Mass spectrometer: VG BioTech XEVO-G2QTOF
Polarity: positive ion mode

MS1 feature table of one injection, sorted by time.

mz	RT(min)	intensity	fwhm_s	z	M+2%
611.883	0.75	9.6e2	1	-	-
298.947	0.75	6.2e2	1	-	-
386.914	0.75	5.7e2	1	-	-
643.880	0.75	1.2e3	2	-	-
584.905	0.75	9.2e2	1	-	-
497.907	0.75	8.5e2	2	-	-
470.917	0.75	5.8e2	1	-	-
411.924	0.75	1.6e3	3	-	-
354.933	0.75	1.1e3	3	-	-
314.954	0.75	1.1e3	4	-	-
227.984	0.75	1.0e3	3	-	-
499.914	0.75	6.4e2	2	-	-
450.903	0.76	1.4e3	2	-	-
611.893	0.76	9.1e2	2	-	-
755.868	0.76	6.4e2	2	-	-
297.946	0.76	6.1e2	2	-	-
73.531	0.76	1.7e3	3	-	-
524.897	0.76	1.3e3	2	-	-
82.014	0.76	1.3e3	3	-	-
146.165	0.76	8.8e2	6	-	-
107.001	0.76	6.7e2	4	-	-
272.944	0.76	6.2e2	2	-	-
614.886	0.76	6.1e2	2	1	-
240.952	0.76	5.7e2	1	-	-
219.985	0.76	1.2e3	3	-	-
204.967	0.76	9.5e2	1	-	-
868.833	0.76	8.0e2	1	-	-
298.940	0.76	7.2e2	1	-	-
726.868	0.76	5.8e2	2	-	-
412.921	0.76	1.8e3	4	-	-
526.902	0.76	1.7e3	1	-	-
584.893	0.76	1.2e3	2	1	-
613.886	0.76	9.5e2	3	-	-
271.947	0.76	9.1e2	3	-	-
413.918	0.76	7.4e2	2	-	-
244.000	0.76	7.4e2	2	-	-
413.870	0.76	5.7e2	1	-	-
296.942	0.76	1.4e3	4	-	-
452.901	0.76	1.1e3	3	-	-
356.932	0.76	1.0e3	3	-	-
527.899	0.76	8.4e2	1	-	-
468.911	0.76	7.4e2	1	-	-
288.958	0.76	7.2e2	1	-	-
582.894	0.76	1.5e3	2	-	-
612.888	0.76	1.4e3	3	-	-
498.904	0.76	1.2e3	2	1	-
583.895	0.76	1.2e3	3	-	-
496.906	0.76	1.2e3	1	-	-
66.019	0.76	1.0e3	3	-	-
286.959	0.77	1.5e3	3	-	-
220.982	0.77	1.2e3	4	-	-
643.867	0.77	9.1e2	3	-	-
754.855	0.77	6.0e2	1	1	83
453.898	0.77	5.8e2	2	-	-
524.904	0.77	1.5e3	4	-	-
133.999	0.77	1.4e3	4	-	-
82.537	0.77	1.3e3	4	-	-
88.990	0.77	1.2e3	4	-	-
87.993	0.77	1.2e3	3	-	-
450.913	0.77	7.1e2	1	-	-
754.868	0.77	7.1e2	1	-	-
68.981	0.77	1.5e3	3	-	-
134.995	0.77	1.3e3	4	-	-
198.939	0.77	1.3e3	2	-	-
451.904	0.77	1.1e3	3	-	-
584.900	0.77	1.0e3	1	-	-
613.896	0.77	7.5e2	2	-	-
584.886	0.77	1.1e3	1	1	-
610.897	0.77	8.5e2	1	-	-
243.001	0.77	8.3e2	2	-	-
106.004	0.77	6.5e2	3	-	-
287.960	0.77	6.5e2	2	-	-
469.909	0.77	5.8e2	3	-	-
265.015	0.77	9.5e2	4	-	-
525.904	0.78	1.1e3	1	-	-
611.886	0.78	9.7e2	1	-	-
354.938	0.78	9.6e2	1	-	-
496.921	0.78	7.5e2	1	-	-
582.902	0.78	7.4e2	1	-	-
385.925	0.78	1.6e3	1	-	-
643.891	0.78	9.7e2	0	-	-
526.891	0.78	7.2e2	1	-	-
385.919	0.78	9.6e2	1	-	-
411.918	0.78	1.0e3	1	-	-
87.995	0.78	8.1e2	1	-	-
638.902	0.78	1.6e3	1	-	-
269.954	0.78	1.2e3	1	-	-
125.986	0.78	7.2e2	2	-	-
185.959	0.78	5.6e2	1	-	-
411.926	0.79	6.1e2	0	-	-
234.182	0.79	5.7e2	2	-	-
352.884	0.79	1.3e3	1	-	-
324.860	0.80	8.7e2	1	-	-
324.867	0.80	9.8e2	1	-	-
686.728	0.80	9.9e2	1	-	-
656.706	0.80	1.2e3	1	1	-
910.591	0.81	6.5e2	1	-	-
740.676	0.81	9.4e2	1	-	-
656.723	0.81	1.0e3	1	1	88
824.635	0.81	5.7e2	1	1	57
572.755	0.81	8.4e2	1	-	-
712.661	0.82	8.2e2	1	-	-
546.729	0.82	1.6e3	1	-	-
710.653	0.82	1.4e3	1	-	-
880.588	0.82	1.0e3	1	-	-
462.769	0.82	9.7e2	1	-	-
1046.487	0.82	7.0e2	1	-	-
964.536	0.82	1.2e3	1	1	49
1048.505	0.82	1.2e3	1	-	-
376.806	0.82	8.2e2	1	-	-
962.551	0.82	7.7e2	1	-	-
1300.382	0.82	7.1e2	1	-	-
882.566	0.82	6.4e2	1	-	-
1006.532	0.82	6.3e2	1	-	-
1090.476	0.82	6.2e2	1	-	-
1130.461	0.82	5.7e2	1	1	107
794.611	0.82	1.1e3	1	1	92
294.844	0.83	1.6e3	1	-	-
628.696	0.83	1.4e3	1	-	-
712.653	0.83	1.3e3	1	-	-
962.518	0.83	1.1e3	1	-	-
1046.520	0.83	7.1e2	0	-	-
963.539	0.83	6.5e2	1	-	-
1216.429	0.83	5.7e2	1	1	-
880.569	0.83	1.0e3	1	1	-
718.616	0.83	5.8e2	1	-	-
632.660	0.83	6.5e2	1	-	-
210.883	0.83	5.8e2	1	-	-
968.508	0.83	5.7e2	1	-	-
296.799	0.83	8.9e2	1	-	-
548.687	0.83	6.6e2	1	-	-
634.653	0.83	6.2e2	1	-	-
296.806	0.83	1.1e3	1	-	-
794.597	0.83	5.9e2	1	-	-
380.765	0.84	1.7e3	1	-	-
464.728	0.84	1.2e3	1	-	-
249.042	0.84	6.4e2	1	-	-
450.746	0.84	9.0e2	1	-	-
536.698	0.84	7.1e2	1	-	-
382.762	0.84	6.4e2	1	-	-
870.543	0.84	5.6e2	1	-	-
450.739	0.84	1.5e3	1	-	-
284.816	0.84	6.9e2	1	-	-
700.624	0.84	5.8e2	1	-	-
524.674	0.84	1.4e3	1	-	-
214.047	0.84	8.3e2	1	-	-
526.674	0.84	6.2e2	1	-	-
522.676	0.84	1.1e3	1	-	-
196.857	0.84	9.6e2	1	-	-
331.873	0.84	5.8e2	1	-	-
211.083	0.84	1.3e3	2	-	-
440.714	0.84	6.2e2	1	-	-
438.720	0.84	5.9e2	1	-	-
370.741	0.84	5.8e2	1	-	-
211.085	0.85	1.6e3	1	-	-
270.791	0.85	1.2e3	1	-	-
272.788	0.85	9.8e2	1	-	-
105.108	0.85	8.0e2	1	-	-
247.913	0.85	1.2e3	2	-	-
262.759	0.85	1.1e3	1	-	-
195.978	0.85	7.1e2	1	-	-
176.092	0.85	1.3e3	1	-	-
214.841	0.85	1.0e3	2	-	-
260.760	0.85	9.8e2	1	-	-
334.692	0.85	5.6e2	1	-	-
243.189	0.85	5.6e2	1	-	-
321.846	0.85	9.3e2	1	-	-
335.861	0.86	6.9e2	1	-	-
304.151	0.86	6.2e2	2	-	-
261.933	0.86	1.3e3	1	-	-
309.059	0.86	8.3e2	1	-	-
209.957	0.86	1.2e3	1	-	-
383.076	0.86	9.1e2	1	-	-
261.928	0.86	1.6e3	1	-	-
174.886	0.86	9.3e2	1	-	-
184.072	0.86	6.3e2	2	-	-
223.973	0.86	1.3e3	2	-	-
181.070	0.87	1.1e3	2	-	-
394.977	0.87	8.1e2	1	-	-
163.060	0.87	7.9e2	3	1	-
109.028	0.87	1.4e3	2	1	-
382.082	0.87	9.9e2	2	-	-
131.052	0.87	7.8e2	2	-	-
81.034	0.87	7.8e2	2	-	-
272.976	0.87	6.9e2	1	-	-
147.076	0.87	1.5e3	2	-	-
134.044	0.88	1.2e3	3	-	-
169.049	0.88	7.3e2	2	-	-
120.065	0.88	1.0e3	2	-	-
357.027	0.88	1.0e3	1	-	-
279.054	0.88	1.9e3	1	-	-
84.045	0.88	1.1e3	3	-	-
214.061	0.88	6.9e2	1	-	-
102.055	0.88	1.7e3	2	-	-
176.102	0.88	9.5e2	1	-	-
258.143	0.88	6.4e2	1	-	-
357.022	0.89	7.9e2	1	1	-
181.076	0.89	5.6e2	2	-	-
118.086	0.89	1.3e3	2	-	-
247.058	0.89	1.3e3	3	-	-
279.044	0.89	1.6e3	1	-	-
149.066	0.89	7.6e2	2	-	-
149.044	0.89	5.5e2	2	-	-
173.021	0.90	6.3e2	3	-	-
455.116	0.90	1.4e3	2	-	-
163.062	0.91	5.9e2	1	-	-
219.025	0.91	7.8e2	1	-	-
249.034	0.91	9.1e2	1	-	-
263.014	0.92	1.5e3	1	-	-
324.078	0.92	7.5e2	1	-	-
139.057	0.92	1.9e3	2	-	-
307.044	0.92	7.4e2	1	-	-
247.060	0.92	9.2e2	1	-	-
513.126	0.92	8.7e2	3	-	-
98.984	0.92	7.7e2	3	-	-
517.005	0.92	6.1e2	1	-	-
231.171	0.93	1.4e3	2	-	-
153.075	0.93	1.5e3	3	-	-
160.096	0.93	1.5e3	2	-	-
217.082	0.93	1.3e3	1	-	-
293.065	0.93	9.0e2	1	-	-
203.048	0.93	1.4e3	1	-	-
490.185	0.93	1.0e3	2	-	-
117.054	0.93	7.6e2	3	-	-
476.164	0.93	6.2e2	1	-	-
157.049	0.93	1.8e3	3	1	-
157.012	0.93	6.2e2	3	-	-
115.039	0.93	1.0e3	4	-	-
111.044	0.94	1.9e3	2	-	-
354.103	0.94	5.7e2	1	-	-
490.171	0.94	1.1e3	1	-	-
187.108	0.94	1.0e3	3	-	-
337.091	0.94	1.8e3	3	-	-
139.039	0.94	1.6e3	3	-	-
204.088	0.94	1.5e3	3	-	-
97.028	0.94	1.4e3	3	-	-
147.065	0.94	1.2e3	3	-	-
95.050	0.94	7.7e2	2	-	-
738.151	0.94	5.6e2	1	-	-
69.033	0.94	1.1e3	3	-	-
99.044	0.94	1.1e3	3	-	-
332.138	0.95	1.6e3	1	1	-
496.194	0.95	8.1e2	1	-	-
424.155	0.95	6.0e2	1	-	-
229.155	0.95	1.8e3	3	1	-
226.071	0.95	1.5e3	3	1	-
523.185	0.95	1.3e3	1	1	-
307.097	0.95	1.1e3	1	-	-
259.082	0.95	5.7e2	1	-	-
172.096	0.95	7.9e2	2	-	-
186.077	0.95	7.8e2	3	-	-
287.084	0.95	6.7e2	1	-	-
396.028	0.95	6.3e2	1	-	-
206.103	0.95	1.9e3	3	-	-
144.102	0.95	1.8e3	3	-	-
442.157	0.95	1.7e3	2	-	-
174.113	0.95	1.6e3	3	1	-
215.138	0.95	1.3e3	2	-	-
368.155	0.95	9.9e2	2	-	-
1189.439	0.95	7.0e2	2	-	-
307.103	0.95	6.7e2	1	-	-
275.992	0.95	6.3e2	1	-	-
224.112	0.95	6.2e2	1	-	-
426.160	0.95	1.3e3	1	1	-
353.079	0.95	8.0e2	2	-	-
645.169	0.95	6.5e2	3	-	-
544.132	0.95	6.2e2	2	-	-
163.060	0.96	1.3e3	2	-	-
265.109	0.96	1.0e3	1	-	-
70.065	0.96	9.1e2	2	-	-
490.178	0.96	7.3e2	2	-	-
241.072	0.96	6.4e2	1	-	-
286.095	0.96	1.6e3	1	-	-
272.114	0.96	9.9e2	2	-	-
102.055	0.96	9.7e2	4	-	-
396.036	0.96	8.6e2	2	-	-
332.133	0.96	1.7e3	3	-	-
302.065	0.96	8.2e2	1	-	-
323.079	0.96	7.4e2	1	-	-
576.095	0.96	6.2e2	1	-	-
544.141	0.96	5.9e2	1	-	-
343.117	0.96	1.5e3	1	-	-
523.179	0.96	1.2e3	1	1	-
245.085	0.96	1.1e3	2	-	-
344.128	0.96	6.6e2	1	-	-
137.080	0.96	8.0e2	3	-	-
263.096	0.97	9.1e2	3	-	-
307.082	0.97	8.1e2	2	-	-
160.106	0.97	1.3e3	1	-	-
247.101	0.97	1.0e3	2	-	-
382.172	0.97	8.1e2	2	-	-
174.078	0.97	7.2e2	1	-	-
323.072	0.97	7.2e2	1	-	-
256.083	0.97	6.3e2	1	-	-
241.075	0.97	6.2e2	1	-	-
256.130	0.97	6.1e2	1	-	-
286.091	0.97	1.2e3	1	-	-
396.031	0.97	7.9e2	1	-	-
174.075	0.97	7.4e2	2	-	-
241.157	0.97	6.9e2	3	-	-
460.214	0.97	9.2e2	1	-	-
664.123	0.97	6.7e2	2	-	-
275.988	0.98	6.7e2	2	-	-
179.050	0.98	1.1e3	2	-	-
442.152	0.98	6.2e2	1	-	-
145.051	0.98	1.6e3	1	-	-
523.173	0.98	6.5e2	1	-	-
460.201	0.98	1.4e3	2	-	-
309.086	0.99	5.6e2	1	-	-
72.081	0.99	8.3e2	2	-	-
302.059	0.99	8.4e2	1	-	-
277.029	0.99	5.6e2	1	-	-
189.040	1.00	6.9e2	3	-	-
442.155	1.00	6.3e2	1	-	-
307.089	1.00	1.0e3	1	-	-
179.050	1.00	9.0e2	1	-	-
204.085	1.00	6.0e2	1	-	-
300.046	1.00	5.7e2	1	-	-
206.106	1.00	5.7e2	1	-	-
351.071	1.00	1.4e3	2	1	-
460.215	1.00	6.0e2	1	-	-
325.117	1.00	5.8e2	1	-	-
337.088	1.01	1.4e3	3	-	-
275.996	1.01	6.1e2	1	-	-
332.132	1.01	6.1e2	1	-	-
302.064	1.01	9.0e2	1	-	-
116.069	1.01	5.7e2	1	-	-
275.992	1.02	5.8e2	1	-	-
189.036	1.03	5.8e2	1	-	-
246.095	1.03	1.3e3	1	-	-
396.038	1.04	6.2e2	1	1	-
382.075	1.05	5.6e2	2	-	-
230.991	1.05	5.8e2	5	-	-
189.044	1.05	6.1e2	2	-	-
157.013	1.08	8.4e2	5	-	-
175.024	1.08	6.6e2	6	-	-
263.018	1.09	6.5e2	2	-	-
131.033	1.09	7.7e2	4	-	-
141.958	1.10	7.0e2	3	-	-
127.039	1.10	6.2e2	1	-	-
189.040	1.11	7.0e2	6	-	-
141.959	1.12	6.2e2	2	-	-
263.017	1.12	7.1e2	1	-	-
244.082	1.14	6.2e2	2	-	-
142.086	1.14	6.0e2	3	-	-
381.080	1.16	7.0e2	2	-	-
308.093	1.17	9.7e2	1	-	-
263.016	1.17	6.4e2	4	-	-
146.081	1.17	6.3e2	3	-	-
118.086	1.20	1.2e3	3	-	-
129.018	1.22	6.1e2	5	-	-
130.966	1.22	6.0e2	7	-	-
158.960	1.24	9.4e2	6	-	-
144.101	1.24	1.4e3	3	-	-
188.094	1.28	6.1e2	1	-	-
337.085	1.28	5.8e2	1	-	-
160.060	1.29	1.9e3	3	-	-
307.095	1.29	1.3e3	2	-	-
70.065	1.29	7.9e2	2	-	-
179.047	1.32	6.2e2	1	-	-
245.082	1.33	5.5e2	1	-	-
523.193	1.33	6.6e2	1	-	-
246.095	1.33	7.0e2	1	-	-
335.075	1.33	1.1e3	2	-	-
343.114	1.33	9.5e2	3	-	-
300.049	1.33	7.2e2	4	-	-
335.071	1.34	8.4e2	1	-	-
226.071	1.34	7.1e2	3	-	-
442.162	1.35	8.0e2	1	-	-
264.112	1.35	5.8e2	0	-	-
442.155	1.35	7.5e2	2	-	-
523.177	1.35	1.4e3	1	1	-
245.086	1.35	6.4e2	3	-	-
82.029	1.35	1.5e3	4	-	-
150.056	1.35	6.5e2	3	-	-
523.166	1.35	8.8e2	1	-	-
246.095	1.36	1.1e3	1	-	-
100.039	1.36	1.1e3	4	-	-
523.182	1.36	1.1e3	1	-	-
335.073	1.37	9.9e2	3	-	-
523.170	1.37	1.1e3	0	-	-
309.096	1.37	1.3e3	1	-	-
179.048	1.39	1.4e3	4	1	-
309.103	1.40	7.0e2	1	-	-
302.060	1.40	7.3e2	1	-	-
310.087	1.41	6.1e2	2	-	-
130.967	1.41	7.3e2	3	-	-
229.153	1.42	6.3e2	2	-	-
302.057	1.42	5.6e2	1	-	-
129.019	1.43	7.2e2	1	-	-
302.069	1.43	5.8e2	2	-	-
244.080	1.43	5.8e2	1	-	-
309.090	1.44	7.2e2	2	-	-
84.044	1.44	1.6e3	6	1	-
233.981	1.45	6.2e2	4	-	-
302.064	1.45	1.1e3	3	-	-
162.076	1.46	6.4e2	5	-	-
139.001	1.47	6.5e2	4	-	-
129.018	1.52	9.5e2	9	-	-
139.002	1.53	6.6e2	5	-	-
